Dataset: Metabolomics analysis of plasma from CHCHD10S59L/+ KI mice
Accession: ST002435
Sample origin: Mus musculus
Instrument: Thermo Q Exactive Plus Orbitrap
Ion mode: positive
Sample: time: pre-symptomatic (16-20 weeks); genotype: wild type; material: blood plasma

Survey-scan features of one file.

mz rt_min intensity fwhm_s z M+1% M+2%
371.102 1.14 6.4e5 3 1 32 -
662.596 1.14 4.1e5 3 1 38 -
459.342 1.14 6.1e5 3 - - -
648.392 1.14 4.6e5 3 - - -
337.025 1.14 3.5e5 2 - - -
419.317 1.15 1.9e6 3 1 24 -
483.342 1.15 7.7e5 3 1 34 -
408.370 1.15 5.9e5 3 - - -
313.275 1.15 4.2e5 4 - - -
507.342 1.15 3.4e5 2 - - -
431.180 1.15 2.4e6 3 1 31 -
149.024 1.15 2.0e6 3 - - -
484.307 1.15 1.8e6 3 - - -
391.285 1.15 1.3e6 4 - - -
363.312 1.15 1.1e6 3 - - -
395.244 1.15 6.9e5 2 - - -
172.116 1.15 5.4e5 3 - - -
406.406 1.15 3.2e5 1 - - -
380.338 1.16 2.2e6 3 1 22 -
460.296 1.16 2.1e6 3 1 18 -
544.365 1.16 1.2e6 3 1 37 -
461.400 1.16 9.8e5 3 1 38 -
379.249 1.16 9.3e5 4 - - -
339.290 1.16 4.9e5 5 - - -
513.287 1.16 4.5e5 2 - - -
575.470 1.16 4.1e5 2 - - -
439.322 1.16 3.3e5 3 - - -
430.288 1.16 1.9e6 3 1 32 36
463.379 1.16 8.5e5 3 - - -
488.328 1.16 8.1e5 3 - - -
305.176 1.16 3.7e5 2 - - -
305.248 1.17 2.1e6 3 - - -
361.231 1.17 1.2e6 2 - - -
223.170 1.17 1.1e6 3 - - -
449.364 1.17 6.5e5 1 - - -
243.211 1.17 5.5e5 6 - - -
419.354 1.17 4.1e5 2 - - -
431.353 1.17 3.6e5 2 - - -
169.086 1.17 1.8e6 5 - - -
104.063 1.17 1.1e6 3 - - -
